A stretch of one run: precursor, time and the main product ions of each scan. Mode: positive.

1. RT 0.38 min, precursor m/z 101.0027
> 70 %:
101.002
≤ 10 %:
84.080; 88.027; 90.947

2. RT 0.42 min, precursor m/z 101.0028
> 70 %:
101.003
≤ 10 %:
88.023

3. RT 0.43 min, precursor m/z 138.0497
> 70 %:
79.022; 138.047
10–30 %:
119.034; 125.007
≤ 10 %:
109.074; 116.005; 121.008; 128.022; 128.987

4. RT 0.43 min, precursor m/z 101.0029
> 70 %:
101.004
10–30 %:
88.024

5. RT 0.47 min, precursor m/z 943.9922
> 70 %:
943.999
10–30 %:
112.894; 156.991; 169.986; 306.080; 432.036; 483.929; 540.074; 725.980; 790.984
≤ 10 %:
198.870; 215.952; 258.115; 296.080; 464.014; 524.777; 560.694; 578.885; 599.975; 633.668; 635.127; 638.173; 645.026; 704.228; 706.850; 759.915; 769.858; 781.577; 785.732; 814.891; 824.065; 832.774; 842.694; 907.981; 928.631; 941.507

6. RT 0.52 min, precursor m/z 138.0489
> 70 %:
79.021; 138.047
10–30 %:
119.035; 127.011
≤ 10 %:
94.028; 95.963; 97.995; 111.038; 120.028; 120.077; 125.013

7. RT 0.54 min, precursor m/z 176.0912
> 70 %:
160.074
30–70 %:
176.088
10–30 %:
84.044; 130.085; 133.071; 158.092; 161.078
≤ 10 %:
116.007; 130.017; 130.036; 130.047; 131.972; 134.938; 140.045; 146.004; 146.985; 149.008; 156.978; 158.063; 166.996

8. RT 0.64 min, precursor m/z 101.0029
> 70 %:
101.003
10–30 %:
88.025; 95.010
≤ 10 %:
89.025; 97.027

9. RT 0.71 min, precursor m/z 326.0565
> 70 %:
326.057
30–70 %:
84.043
10–30 %:
77.044; 130.048; 136.058; 157.019; 167.072; 170.955; 172.062; 191.017; 201.059; 211.039; 213.071; 225.995; 235.988; 243.018; 257.077; 263.897; 265.146; 281.033; 300.034; 317.018; 319.062; 324.077
≤ 10 %:
146.040; 164.989; 201.995; 223.042; 223.987; 228.101; 249.012; 256.080; 258.134; 260.928; 261.007; 274.130

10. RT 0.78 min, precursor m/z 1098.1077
> 70 %:
160.076; 177.101
10–30 %:
161.081; 178.104
≤ 10 %:
140.046; 176.098; 179.103; 196.953; 466.980; 593.919; 768.911; 769.612; 861.401; 910.836; 922.016

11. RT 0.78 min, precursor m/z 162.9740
> 70 %:
84.960
10–30 %:
87.046; 134.993
≤ 10 %:
98.973; 102.970; 116.985; 119.013; 119.974; 137.047; 138.033; 139.019; 148.964; 153.006; 158.964; 162.972

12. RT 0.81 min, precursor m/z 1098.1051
> 70 %:
160.075; 177.101
10–30 %:
161.079; 178.103
≤ 10 %:
159.064; 178.081; 181.084; 445.177; 900.662; 918.936; 922.002; 923.017

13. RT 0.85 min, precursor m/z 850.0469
> 70 %:
807.996
30–70 %:
809.019; 850.045
10–30 %:
159.026; 175.988; 199.080; 216.950; 233.982; 254.980; 320.047; 339.930; 355.657; 426.122; 460.971; 471.949; 475.180; 563.973; 583.772; 587.963; 655.972; 738.335; 752.005; 807.906; 808.967
≤ 10 %:
236.956; 245.003; 291.070; 306.086; 332.064; 407.071; 461.996; 539.760; 562.041; 684.848; 720.733; 807.815

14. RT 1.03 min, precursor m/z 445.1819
> 70 %:
137.045
10–30 %:
160.077; 177.103; 269.086
≤ 10 %:
99.078; 138.046; 146.045; 161.080; 172.947; 178.961; 194.948; 220.959; 253.041; 254.988; 268.994; 270.083; 270.161; 273.097; 306.835; 311.096; 318.053; 323.006; 323.091; 331.215; 339.222; 371.043; 373.199; 378.004; 392.913; 399.224; 402.987; 415.360

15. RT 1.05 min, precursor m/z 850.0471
> 70 %:
808.009; 850.038
30–70 %:
675.983; 809.000
10–30 %:
137.040; 155.984; 219.991; 245.938; 292.067; 559.135; 563.972; 568.422; 642.865; 655.990; 676.979; 678.007; 748.511; 790.024; 807.779
≤ 10 %:
181.010; 292.006; 320.941; 349.964; 350.977; 451.504; 456.994; 469.973; 523.961; 545.985; 546.104; 618.818; 673.060; 693.977; 695.975; 800.983; 809.987

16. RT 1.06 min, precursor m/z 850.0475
> 70 %:
808.006
30–70 %:
850.036
10–30 %:
136.063; 269.089; 319.931; 374.902; 418.918; 675.997; 694.012; 809.916
≤ 10 %:
152.042; 243.934; 300.931; 313.837; 327.005; 334.887; 396.082; 400.031; 431.472; 434.913; 520.006; 522.878; 523.950; 537.180; 592.780; 603.912; 608.344; 635.932; 643.013; 672.439; 675.915; 729.097; 807.692; 807.870; 807.925; 809.015

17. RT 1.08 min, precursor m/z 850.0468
> 70 %:
808.001
30–70 %:
850.045
10–30 %:
563.965; 675.976; 809.016
≤ 10 %:
137.046; 229.823; 248.904; 284.903; 291.065; 292.067; 306.092; 333.058; 339.949; 340.949; 346.130; 348.050; 365.063; 429.330; 438.921; 445.939; 451.955; 463.351; 471.938; 495.289; 598.103; 618.890; 648.032; 649.970; 678.956; 693.995; 730.116; 745.217; 785.078; 795.709; 808.966

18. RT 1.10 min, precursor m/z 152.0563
> 70 %:
152.058
10–30 %:
125.002; 130.019; 134.056
≤ 10 %:
89.050; 93.069; 97.005; 128.018; 134.941; 134.985; 135.032

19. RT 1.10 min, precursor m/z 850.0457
> 70 %:
808.004
30–70 %:
850.051
10–30 %:
583.977; 675.987; 809.003
≤ 10 %:
137.050; 138.033; 165.930; 215.006; 232.082; 237.969; 245.936; 291.067; 339.932; 359.950; 377.062; 384.948; 472.880; 486.080; 524.913; 549.402; 574.981; 595.928; 609.711; 615.267; 634.346; 636.971; 655.961; 674.376; 690.510; 694.030; 764.895; 787.070; 807.625; 809.997; 821.699

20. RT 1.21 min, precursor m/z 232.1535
> 70 %:
232.157
30–70 %:
85.029
10–30 %:
173.090
≤ 10 %:
84.957; 85.006; 86.033; 125.984; 130.019; 139.993; 140.985; 146.992; 158.010; 167.958; 171.943; 174.082; 180.993; 189.110; 190.962; 202.970; 204.011; 205.995; 206.041; 207.006; 209.998; 213.920; 216.084; 227.958

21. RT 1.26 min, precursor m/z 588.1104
> 70 %:
136.060; 428.039
10–30 %:
187.081; 310.023; 332.097; 348.073; 384.447; 427.938; 429.028; 445.915; 507.505; 524.056; 542.066; 560.779
≤ 10 %:
119.037; 134.981; 152.053; 233.095; 276.951; 281.061; 300.085; 325.996; 378.851; 380.012; 397.934; 410.436; 416.838; 459.247; 476.975; 507.165; 523.959; 528.149; 576.470

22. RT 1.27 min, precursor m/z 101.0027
> 70 %:
101.003
≤ 10 %:
88.022

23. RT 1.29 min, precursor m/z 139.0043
> 70 %:
79.021
30–70 %:
139.006
10–30 %:
111.965; 137.004
≤ 10 %:
96.995; 98.975; 102.969; 120.998

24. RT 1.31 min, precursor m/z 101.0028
> 70 %:
101.003
≤ 10 %:
97.025

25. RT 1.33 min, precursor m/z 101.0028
> 70 %:
101.002
≤ 10 %:
86.004; 88.019; 97.019

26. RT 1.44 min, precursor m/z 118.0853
> 70 %:
118.085
≤ 10 %:
98.973

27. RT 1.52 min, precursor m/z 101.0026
> 70 %:
101.002
10–30 %:
82.986; 84.081; 95.013; 97.029; 98.000

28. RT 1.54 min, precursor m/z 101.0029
> 70 %:
101.003
10–30 %:
88.025; 97.028
≤ 10 %:
79.019; 90.934; 98.972

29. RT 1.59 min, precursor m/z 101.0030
> 70 %:
101.002
10–30 %:
79.019; 88.024
≤ 10 %:
95.010; 97.028

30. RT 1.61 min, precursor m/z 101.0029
> 70 %:
101.004
10–30 %:
79.018; 88.022
≤ 10 %:
88.087; 97.005; 97.027; 98.016

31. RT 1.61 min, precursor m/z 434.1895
> 70 %:
434.187
10–30 %:
417.171
≤ 10 %:
79.025; 84.046; 136.058; 137.060; 153.102; 159.059; 169.095; 169.117; 193.043; 199.171; 201.075; 202.010; 204.026; 234.066; 248.936; 254.178; 273.003; 289.186; 292.935; 300.146; 305.094; 306.126; 313.160; 344.754; 347.045; 352.805; 360.017; 375.183; 381.044; 389.736; 392.056; 392.175; 416.075; 424.700

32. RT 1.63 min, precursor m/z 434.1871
> 70 %:
434.192
10–30 %:
99.051; 169.102; 179.050; 325.152; 347.901
≤ 10 %:
112.038; 129.106; 139.999; 149.984; 151.083; 152.064; 185.139; 187.096; 200.178; 220.102; 220.912; 222.128; 234.115; 244.882; 248.970; 252.084; 272.129; 283.998; 297.046; 308.385; 310.863; 321.058; 323.162; 326.215; 367.716; 378.043; 397.075; 416.174; 427.033; 432.135

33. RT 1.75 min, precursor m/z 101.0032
> 70 %:
101.003
30–70 %:
88.022

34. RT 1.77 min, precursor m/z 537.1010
> 70 %:
508.002
30–70 %:
136.063; 428.035; 537.101
10–30 %:
137.061; 138.079; 161.068; 177.031; 184.098; 190.072; 212.132; 232.990; 249.094; 282.146; 293.099; 308.097; 315.859; 333.177; 382.253; 399.195; 433.137; 437.145; 438.161; 445.043; 451.493; 452.202; 461.031; 461.237; 464.123; 486.917; 493.880; 496.749; 498.500; 528.496; 528.608
≤ 10 %:
166.032

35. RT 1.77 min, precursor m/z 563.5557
> 70 %:
136.060; 563.560
30–70 %:
428.033
10–30 %:
114.037; 246.966; 268.888; 306.083; 330.058; 332.041; 348.037; 435.044; 472.539; 473.073; 508.005; 539.508
≤ 10 %:
84.080; 87.921; 121.057; 136.972; 179.073; 184.947; 200.025; 217.957; 226.157; 229.979; 230.998; 256.106; 264.024; 347.848; 389.095; 394.920; 464.939; 479.158; 488.054; 510.239; 537.489

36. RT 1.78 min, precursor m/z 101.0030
> 70 %:
101.003
10–30 %:
86.000; 87.002; 88.027; 95.010; 97.028
≤ 10 %:
84.043

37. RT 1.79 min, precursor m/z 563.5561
> 70 %:
136.062; 563.552
30–70 %:
428.033; 507.997
10–30 %:
85.026; 122.091; 130.050; 175.999; 176.999; 177.037; 185.095; 243.084; 260.119; 263.946; 265.025; 309.922; 312.051; 315.038; 317.002; 338.114; 338.933; 351.941; 367.798; 394.008; 395.003; 425.978; 427.886; 429.035; 449.678; 464.117; 481.952; 483.843; 487.941; 489.954; 510.714; 560.580

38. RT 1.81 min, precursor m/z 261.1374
> 70 %:
261.136
30–70 %:
132.102
10–30 %:
84.043; 86.098; 198.109; 244.119
≤ 10 %:
130.051; 137.050; 144.090; 150.948; 152.075; 158.042; 167.000; 167.119; 171.152; 193.120; 195.013; 196.917; 196.955; 197.010; 198.059; 202.069; 211.104; 213.101; 213.122; 220.085; 227.056; 232.032; 234.953; 236.990; 237.136; 239.007; 245.119; 246.025; 259.048

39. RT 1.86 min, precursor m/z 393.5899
> 70 %:
136.061
30–70 %:
348.074
10–30 %:
137.064; 216.075; 232.083
≤ 10 %:
81.036; 84.087; 96.035; 98.984; 130.045; 144.084; 148.062; 156.076; 172.088; 173.094; 178.068; 209.105; 215.144; 216.029; 235.084; 237.059; 245.079; 254.132; 266.051; 286.191; 316.102; 323.111; 330.069; 341.124; 343.831; 349.081; 350.076; 358.114; 359.147; 378.114; 380.892

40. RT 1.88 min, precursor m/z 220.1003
> 70 %:
220.100
10–30 %:
148.039; 196.956
≤ 10 %:
97.991; 105.002; 108.048; 114.057; 116.984; 117.070; 123.118; 131.015; 134.937; 137.093; 147.004; 150.055; 155.965; 157.071; 161.092; 162.087; 163.072; 164.058; 174.054; 180.978; 185.132; 187.024; 188.066; 192.063; 197.948; 201.031; 214.931

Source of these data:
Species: Mus musculus
Mass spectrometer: maXis
Project: CalTech murine model autism study
Accession: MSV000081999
